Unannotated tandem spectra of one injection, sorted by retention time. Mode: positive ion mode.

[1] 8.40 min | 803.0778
mz,norm. int.
146.982,1753
184.073,9999
185.072,668
603.533,484
623.497,562
625.514,1044
747.492,492
749.505,1323
796.575,820
797.583,439
800.611,783

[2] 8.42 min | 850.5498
mz,norm. int.
146.952,1011
146.982,9999
184.072,6166
577.497,1100
597.468,1721
599.477,2137
600.515,1769
663.527,2049
664.533,1742
721.481,1700
722.494,1339
723.495,5410
780.539,3115
781.566,1510
782.560,5405
783.565,4357
846.573,1052
847.617,1113

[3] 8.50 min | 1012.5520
mz,norm. int.
146.984,2263
164.987,773
184.071,1769
600.511,829
603.546,676
625.506,1915
626.474,878
626.520,835
749.508,4616
750.506,1789
808.426,773
808.599,9999
809.454,1191
809.591,4582
810.597,1594
811.602,648
876.418,787
876.550,870

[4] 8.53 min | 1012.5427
mz,norm. int.
146.980,3086
465.235,622
604.546,534
625.509,1493
626.520,1179
749.447,843
749.505,1900
750.507,1405
806.569,468
808.468,694
808.583,9999
809.416,573
809.465,749
809.521,1570
809.588,5488
810.541,1113
810.598,1922
811.588,595

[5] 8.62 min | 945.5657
mz,norm. int.
146.982,5000
184.075,864
603.490,1114
603.533,1411
625.518,3776
626.511,2048
749.396,740
749.501,3701
750.510,2534
808.428,588
808.584,9999
809.511,1180
809.587,5043
810.595,2057
940.607,720
941.606,3152
942.588,1078
942.615,1119

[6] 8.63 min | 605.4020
mz,norm. int.
151.080,877
161.058,793
179.060,622
189.057,779
207.065,3298
225.077,9867
226.081,720
281.142,882
321.131,838
433.263,1656
490.317,1112
491.276,617
493.271,2445
545.372,2632
546.379,735
602.442,4506
603.445,2685
605.402,9999

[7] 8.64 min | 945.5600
mz,norm. int.
146.984,5156
184.068,669
603.533,1396
604.544,980
625.429,633
625.512,3691
626.520,1870
627.507,644
749.513,4326
750.507,2434
806.554,485
808.450,695
808.585,9999
809.591,3923
810.552,962
810.591,1505
941.576,648
941.623,1103

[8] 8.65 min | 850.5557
mz,norm. int.
146.983,9999
164.995,1056
184.071,6572
577.514,1240
597.439,1507
597.491,1782
598.492,937
599.498,2423
663.542,887
721.494,1183
723.476,2027
723.506,2844
724.494,3056
780.549,1472
781.561,1450
782.569,5795
783.577,2345
784.571,1655

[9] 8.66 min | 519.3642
mz,norm. int.
107.064,246
237.163,229
295.111,543
407.124,235
407.160,263
407.235,3335
408.191,362
408.246,1294
517.382,485
519.359,9999

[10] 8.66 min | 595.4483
mz,norm. int.
143.055,252
200.956,550
224.136,259
252.877,248
263.129,252
283.260,647
311.267,511
312.326,593
313.199,464
313.320,568
314.171,295
314.207,252
317.199,316
340.357,1340
595.455,9999

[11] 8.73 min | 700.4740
mz,norm. int.
184.072,6205
208.199,831
228.141,1080
246.152,984
256.131,1147
274.145,2156
292.157,729
320.143,3696
321.160,892
416.203,1279
441.250,1452
528.327,1213
529.337,718
588.345,1121
640.453,2925
641.461,1401
698.586,1045
700.478,9999

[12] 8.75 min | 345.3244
mz,norm. int.
122.083,973
123.029,489
123.091,1324
135.093,1348
136.105,495
149.113,518
164.105,524
178.138,461
184.071,495
217.180,443
233.022,409
330.312,489
345.323,9999

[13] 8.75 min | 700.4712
mz,norm. int.
184.073,8017
226.954,1772
264.234,767
292.163,991
320.145,1317
321.145,1251
339.291,810
416.186,767
441.258,6430
442.267,1816
588.355,1302
589.389,926
640.461,2091
697.460,1006
697.510,3125
698.472,1324
698.516,1049
700.474,9999

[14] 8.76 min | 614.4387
mz,norm. int.
97.074,614
100.064,464
175.050,451
184.083,508
230.151,420
335.216,508
369.206,426
372.171,451
390.176,2157
502.220,476
502.310,3755
503.222,659
503.317,1887
504.304,476
611.462,671
612.467,809
614.439,9999

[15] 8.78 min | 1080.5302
mz,norm. int.
146.975,951
465.226,572
625.522,1750
626.520,878
749.513,2539
750.519,1354
780.484,993
782.553,848
796.566,596
806.584,692
808.438,842
808.588,9999
809.589,6235
810.540,945
810.589,1390
834.552,632
834.611,728
876.594,920

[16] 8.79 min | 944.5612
mz,norm. int.
146.982,7729
164.996,652
184.073,1511
603.514,1182
604.497,533
625.513,3300
626.515,2359
627.514,408
749.505,4196
749.594,419
750.520,2380
751.484,863
808.454,856
808.581,9999
809.418,494
809.582,5341
810.536,465
810.601,1293

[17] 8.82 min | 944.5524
mz,norm. int.
146.979,5746
164.991,686
184.075,646
603.521,1005
604.554,436
625.512,3750
626.511,1959
627.528,695
749.377,692
749.505,4121
750.505,1406
751.529,760
808.431,495
808.573,9999
809.585,3903
810.583,908
811.595,470

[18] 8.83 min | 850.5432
mz,norm. int.
146.982,9999
184.074,5312
597.458,1255
597.477,1721
598.479,1089
599.444,1200
599.495,2927
600.509,1452
663.526,1421
664.538,1350
721.482,1271
723.483,2771
724.491,1223
780.525,2044
782.557,7460
783.570,2983
788.519,1626
790.529,1113

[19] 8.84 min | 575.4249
mz,norm. int.
123.086,370
184.885,535
200.952,565
235.987,415
237.148,1011
242.195,360
293.217,335
295.188,1721
296.197,525
311.131,435
319.222,550
533.336,365
533.397,360
572.455,415
573.442,520
575.427,9999

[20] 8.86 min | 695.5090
mz,norm. int.
412.255,404
413.264,9999
414.233,1003
414.266,1892
431.269,1966
692.533,495
693.509,712

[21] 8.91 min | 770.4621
mz,norm. int.
146.983,558
164.007,1035
184.073,9999
226.955,432
542.251,4589
543.256,970
605.551,421
627.529,505
770.463,4389

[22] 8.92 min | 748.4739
mz,norm. int.
148.003,5644
184.073,9999
377.240,1590
395.252,2790
413.262,1321
484.248,6025
485.250,3430
502.257,4545
503.254,1669
520.249,1452
605.456,4475
605.545,9721
606.459,1878
606.555,6308
623.465,9550
624.464,3845
730.462,1326
748.477,3923

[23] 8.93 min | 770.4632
mz,norm. int.
146.979,421
164.008,1350
184.072,9999
542.251,3911
543.255,1371
605.540,565
627.534,491
770.462,4392

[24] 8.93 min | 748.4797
mz,norm. int.
148.003,4550
184.072,9999
265.255,1755
395.253,2398
484.250,4855
485.250,2408
502.257,4753
503.263,1947
520.270,1810
605.461,2020
605.546,8886
606.441,1295
606.546,3188
623.470,8837
624.470,3650
625.475,1133
730.464,1064
748.483,3432

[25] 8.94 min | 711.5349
mz,norm. int.
134.994,280
147.124,462
297.073,416
306.179,309
384.822,280
486.349,301
708.551,561
711.542,9999

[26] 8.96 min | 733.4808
mz,norm. int.
184.073,2585
207.098,626
226.952,770
233.083,814
235.092,828
251.088,643
279.087,2331
280.087,834
297.095,2917
298.100,646
561.344,1173
621.317,626
621.359,918
673.465,2024
674.462,614
730.496,868
731.510,620
733.486,9999

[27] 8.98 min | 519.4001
mz,norm. int.
195.091,110
237.146,1367
238.095,93
238.150,245
250.920,72
255.241,92
298.331,78
477.354,307
478.361,79
517.319,161
519.399,9999

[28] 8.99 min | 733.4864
mz,norm. int.
184.072,2170
205.083,886
233.081,1272
239.095,1123
251.094,797
261.075,771
279.084,4604
280.086,837
297.098,3188
353.161,955
561.343,912
617.405,738
621.344,734
673.463,2005
674.468,778
730.523,1317
731.526,1307
733.491,9999

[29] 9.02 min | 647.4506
mz,norm. int.
149.063,226
193.052,245
195.063,216
213.073,587
229.067,183
305.243,287
367.243,180
423.158,170
423.201,501
535.250,346
535.325,2883
536.327,975
537.324,478
537.359,321
538.327,225
589.448,162
591.388,248
647.449,9999

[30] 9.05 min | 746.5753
mz,norm. int.
95.081,785
148.000,892
184.073,9999
185.082,795
200.950,1576
339.289,821
360.321,1044
502.256,1474
605.442,1317
605.550,8217
606.553,3029
607.553,1023
623.441,1165
623.475,1165
624.471,1094
743.629,1175
744.564,1626
744.624,1261

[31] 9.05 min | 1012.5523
mz,norm. int.
146.982,2329
226.945,774
603.541,1127
604.532,685
625.489,811
626.510,1164
749.505,3203
750.516,2392
806.566,1333
807.562,743
808.419,648
808.468,1528
808.590,9999
809.590,5956
810.595,2145
822.601,738
876.552,622
1010.610,685

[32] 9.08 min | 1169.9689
mz,norm. int.
405.311,9999
406.315,2768
407.317,416
423.321,2291
424.325,686
446.335,629

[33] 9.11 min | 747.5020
mz,norm. int.
184.071,2571
205.084,1103
233.080,946
251.090,4428
252.099,875
269.103,5620
270.102,837
575.353,1016
576.359,482
605.546,1777
606.553,938
635.376,669
684.518,657
687.479,1575
688.476,1030
744.535,2065
745.539,1246
747.500,9999

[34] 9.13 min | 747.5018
mz,norm. int.
184.072,4340
205.087,2257
233.082,897
251.093,5327
252.099,802
269.099,4211
308.153,1130
575.354,1245
605.550,3093
606.557,2162
635.380,825
684.513,1160
687.484,2267
688.480,965
744.419,832
744.534,5151
745.543,3615
747.495,9999

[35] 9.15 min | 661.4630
mz,norm. int.
161.059,319
179.070,481
189.059,209
207.064,840
225.075,3847
226.077,460
243.086,356
377.194,530
437.206,452
489.317,839
490.319,291
549.336,1405
550.344,540
601.442,1572
602.444,625
658.500,487
659.494,346
661.465,9999

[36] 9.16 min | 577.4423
mz,norm. int.
135.001,323
164.922,260
165.153,300
237.137,247
238.153,346
254.170,330
295.143,462
295.188,2116
296.190,376
517.326,224
535.387,293
575.418,626
575.471,518
577.439,9999

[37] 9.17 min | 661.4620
mz,norm. int.
161.060,371
179.071,465
189.057,416
207.064,887
225.075,4860
226.077,551
243.085,303
377.190,564
437.214,351
489.316,1169
490.320,451
549.335,1854
550.340,529
601.440,1817
602.445,758
658.500,1023
659.498,655
661.461,9999

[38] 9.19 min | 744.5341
mz,norm. int.
184.071,2110
200.953,3637
205.084,1220
233.082,1510
251.089,9999
269.100,3532
308.151,1816
405.315,1099
605.513,1047
605.545,1521
632.400,1133
684.510,1711
687.471,1804
688.478,1972
688.517,1128
742.455,1163
742.525,3532
744.531,8715

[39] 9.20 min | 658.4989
mz,norm. int.
151.078,593
161.060,649
179.071,1254
189.048,533
207.065,2802
225.074,9872
226.077,651
243.084,634
377.191,936
434.249,1212
489.318,1680
546.372,2822
547.380,1039
549.328,2335
601.441,2282
602.443,665
656.476,1123
658.500,9999

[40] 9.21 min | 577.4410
mz,norm. int.
127.078,568
202.991,914
203.031,607
209.068,576
237.145,553
253.168,645
295.181,1997
319.229,614
320.222,576
405.335,737
465.314,599
533.369,637
535.387,929
574.480,752
575.413,3156
577.438,9999

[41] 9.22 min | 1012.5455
mz,norm. int.
146.979,3581
603.487,520
603.541,529
604.529,515
625.508,1374
626.428,529
626.524,947
749.428,817
749.500,2820
750.512,1723
806.550,580
807.593,534
808.451,641
808.583,9999
809.599,3691
810.559,1203
810.603,1036
822.588,947

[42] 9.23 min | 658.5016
mz,norm. int.
197.080,1468
207.064,2217
225.034,776
225.075,9999
226.080,854
243.088,892
432.229,1021
434.255,760
437.207,925
489.321,2097
490.325,776
544.366,1172
546.372,1936
547.377,1083
549.329,3435
601.441,3137
656.483,2946
658.503,7636

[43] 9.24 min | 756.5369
mz,norm. int.
184.073,8178
228.142,444
256.131,827
274.122,408
274.147,666
292.152,348
302.136,687
317.174,348
320.147,3713
321.154,376
338.151,449
472.273,364
584.383,872
585.399,570
644.410,915
696.499,1058
697.525,977
756.537,9999

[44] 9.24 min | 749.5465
mz,norm. int.
184.075,1960
205.084,701
226.946,715
233.082,1224
251.091,2776
252.102,545
269.093,994
320.151,727
605.559,1177
606.548,867
687.480,654
688.484,732
689.514,762
746.597,688
747.393,640
747.447,923
747.507,2732
749.552,9999

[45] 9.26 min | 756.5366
mz,norm. int.
184.072,9999
256.136,442
274.146,651
302.140,668
320.147,2331
321.143,519
472.267,446
584.388,675
644.401,1037
645.413,464
696.511,1297
697.516,621
756.534,8803

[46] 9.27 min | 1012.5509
mz,norm. int.
146.982,2658
184.077,843
200.934,713
226.945,795
575.423,1025
625.521,1667
626.526,1025
749.512,3488
750.505,1667
808.441,878
808.579,9999
809.483,754
809.583,5576
810.527,996
810.593,2492
822.496,684
876.558,996
877.583,660

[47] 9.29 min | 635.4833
mz,norm. int.
158.934,151
158.962,502
226.950,1886
282.281,145
294.942,220
295.187,206
296.185,155
298.021,170
353.232,1426
354.233,229
356.273,147
362.936,176
593.425,181
602.507,191
632.538,254
633.497,391
633.609,145
635.479,9999

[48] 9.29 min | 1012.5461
mz,norm. int.
146.980,2671
158.965,726
164.995,547
226.943,761
420.883,646
603.529,562
625.516,1715
626.513,1566
749.514,2595
750.496,1208
763.537,711
806.570,572
808.582,9999
809.584,5410
810.578,1139
822.611,686
876.578,567
1009.640,662

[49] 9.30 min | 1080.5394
mz,norm. int.
146.980,886
226.949,836
625.528,2018
749.505,1636
749.537,1463
782.592,756
808.442,1427
808.580,9999
809.465,996
809.524,1248
809.586,5092
810.479,916
810.528,750
810.578,1648
811.604,818
822.597,738
876.553,941
877.542,756

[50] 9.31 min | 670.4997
mz,norm. int.
154.041,177
158.964,298
200.952,364
226.962,300
250.888,175
283.264,186
316.096,177
316.130,202
334.123,623
428.232,196
446.175,280
446.249,1813
447.258,334
558.221,205
558.377,3757
559.377,1592
667.330,177
670.500,9999

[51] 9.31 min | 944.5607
mz,norm. int.
146.983,4445
226.946,1560
561.456,574
603.538,1467
625.414,615
625.517,3840
626.520,1374
627.512,875
749.426,833
749.514,5146
750.514,2420
808.433,574
808.584,9999
809.588,4433
810.588,1351
822.594,486
941.707,509
942.644,1041

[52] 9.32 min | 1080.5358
mz,norm. int.
146.982,1781
200.953,1069
226.951,1034
575.433,672
625.522,1063
626.519,1005
749.514,1535
750.516,695
763.522,637
782.566,777
808.581,9999
809.464,707
809.576,4748
810.567,672
810.606,1063
822.612,870
834.617,625
876.567,1150

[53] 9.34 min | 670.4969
mz,norm. int.
158.961,234
200.952,839
226.952,465
312.307,244
316.103,299
334.131,437
335.142,254
428.229,254
446.126,296
446.257,1429
447.256,467
558.260,528
558.380,3891
559.305,369
559.370,1999
560.401,344
667.494,306
670.500,9999

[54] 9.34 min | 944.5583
mz,norm. int.
146.980,6835
200.952,969
226.956,1174
603.481,962
603.523,2353
604.549,1078
625.439,911
625.513,4379
626.460,1058
626.521,4240
749.510,5849
750.459,1431
750.511,2951
751.518,892
808.459,1372
808.572,9999
809.570,5580
810.595,1975

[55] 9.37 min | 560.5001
mz,norm. int.
135.002,185
158.934,178
158.959,332
175.038,361
185.133,171
191.029,337
200.949,168
218.918,250
310.894,164
558.470,183
560.495,9999

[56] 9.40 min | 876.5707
mz,norm. int.
146.982,9848
200.953,830
603.524,1579
604.535,1817
625.512,4914
626.465,720
626.518,2280
627.515,677
749.401,773
749.506,4389
750.515,2318
751.523,1135
806.582,639
808.446,825
808.584,9999
809.589,7240
810.587,1693
822.590,644

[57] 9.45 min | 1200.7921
mz,norm. int.
146.988,335
362.927,295
569.367,222
738.516,267
782.526,259
782.576,225
796.576,425
797.591,259
808.510,357
808.568,945
809.608,335
822.570,248
1197.776,332
1198.766,343
1200.787,9999

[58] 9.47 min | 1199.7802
mz,norm. int.
619.296,102
730.288,107
732.407,162
749.519,103
796.565,100
808.542,133
808.596,154
809.528,94
809.575,173
830.729,92
922.565,129
1199.783,9999

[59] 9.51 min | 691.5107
mz,norm. int.
158.973,488
216.923,1723
226.959,1582
273.180,720
297.183,606
325.210,1405
411.276,618
465.261,626
467.264,787
577.369,1771
578.383,815
579.387,2644
580.389,791
688.551,425
689.316,413
689.430,1463
689.494,3903
691.507,9999

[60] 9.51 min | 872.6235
mz,norm. int.
146.980,2531
158.966,1103
226.936,762
277.107,942
305.082,1313
323.110,3701
362.158,1595
603.536,1188
625.506,4331
749.508,3532
808.587,5180
809.596,918
812.605,1955
813.601,1020
815.568,804
870.571,1589
870.618,2472
872.625,9999

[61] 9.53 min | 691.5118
mz,norm. int.
158.963,1115
200.953,1701
216.927,870
226.949,3005
325.210,1033
465.250,1109
467.252,624
468.262,699
577.258,693
577.317,1437
577.372,1582
578.338,624
578.384,863
579.381,2381
580.386,680
688.591,680
689.491,7817
691.513,9999

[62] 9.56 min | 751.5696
mz,norm. int.
184.075,224
185.078,85
200.953,118
216.925,246
226.953,122
327.228,94
328.228,112
419.259,157
469.307,354
681.462,103
681.542,392
682.549,239
685.434,105
709.366,96
709.400,108
749.569,88
749.680,83
751.570,9999

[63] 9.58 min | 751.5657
mz,norm. int.
184.076,268
200.949,196
216.919,342
218.927,148
226.951,263
469.306,486
681.539,1919
682.444,126
682.495,327
682.547,966
683.545,217
709.385,123
709.527,166
710.319,136
748.647,151
749.551,138
749.650,178
751.571,9999

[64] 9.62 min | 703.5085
mz,norm. int.
158.961,439
184.047,212
184.073,463
226.909,199
226.949,2047
286.150,213
294.926,199
322.181,199
362.918,220
425.260,380
434.292,244
461.253,201
479.264,521
480.261,280
591.390,2339
592.390,698
593.377,215
703.511,9999

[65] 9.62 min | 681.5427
mz,norm. int.
105.073,611
135.002,619
158.958,917
163.067,536
200.954,1163
206.891,559
226.959,1766
235.050,521
244.981,551
271.975,551
325.211,529
397.269,566
425.253,678
425.283,1095
678.467,730
678.565,589
679.541,976
681.539,9999

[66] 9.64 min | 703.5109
mz,norm. int.
158.963,367
184.070,323
200.950,153
226.950,1209
304.140,122
350.160,146
362.930,160
425.266,118
430.919,102
434.292,114
479.263,701
480.265,185
591.253,104
591.384,2440
592.389,949
593.391,180
703.508,9999

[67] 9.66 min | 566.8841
mz,norm. int.
102.073,455
158.936,1317
158.963,4038
226.950,9999
264.277,425
270.967,407
283.255,935
294.936,419
311.283,540
391.380,522

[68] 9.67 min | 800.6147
mz,norm. int.
184.073,9999
185.076,805
542.252,1345
543.261,550
798.494,1225
798.581,681

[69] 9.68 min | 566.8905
mz,norm. int.
156.146,551
158.935,752
158.964,9999
226.948,7904
264.259,524
284.288,544
311.291,1726
313.311,456
565.343,477

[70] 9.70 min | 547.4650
mz,norm. int.
158.929,371
158.962,345
180.062,320
202.980,324
216.926,499
348.977,320
400.239,316
545.372,563
547.469,9999

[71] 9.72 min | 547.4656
mz,norm. int.
175.013,497
175.033,454
176.021,510
216.915,1082
254.077,435
545.355,709
547.469,9999

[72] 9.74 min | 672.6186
mz,norm. int.
158.961,560
200.950,1703
201.950,560
216.929,804
226.954,954
234.026,544
270.977,851
670.568,891
672.622,9999

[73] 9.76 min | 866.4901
mz,norm. int.
146.981,2208
158.964,1025
226.950,3322
542.252,6005
603.506,1349
613.490,1733
625.522,1221
737.517,1191
749.495,1280
750.528,942
796.597,1899
797.551,1236
797.590,1650
798.424,2773
798.496,9999
799.508,4567
800.505,2208
808.576,2661

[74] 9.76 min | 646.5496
mz,norm. int.
128.102,359
199.126,330
218.923,278
219.061,415
251.150,290
264.189,323
264.269,806
265.089,315
301.211,323
364.299,669
382.304,492
581.452,278
644.543,653
644.584,375
646.552,9999

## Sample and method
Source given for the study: animalia
Mass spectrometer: maXis
Preparation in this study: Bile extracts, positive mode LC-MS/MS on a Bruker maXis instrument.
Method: positive mode LC-MS/MS, maXis
Material: bile
Dataset: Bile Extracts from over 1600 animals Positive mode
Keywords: Bile Acids, Animals, Bile Salts
Accession: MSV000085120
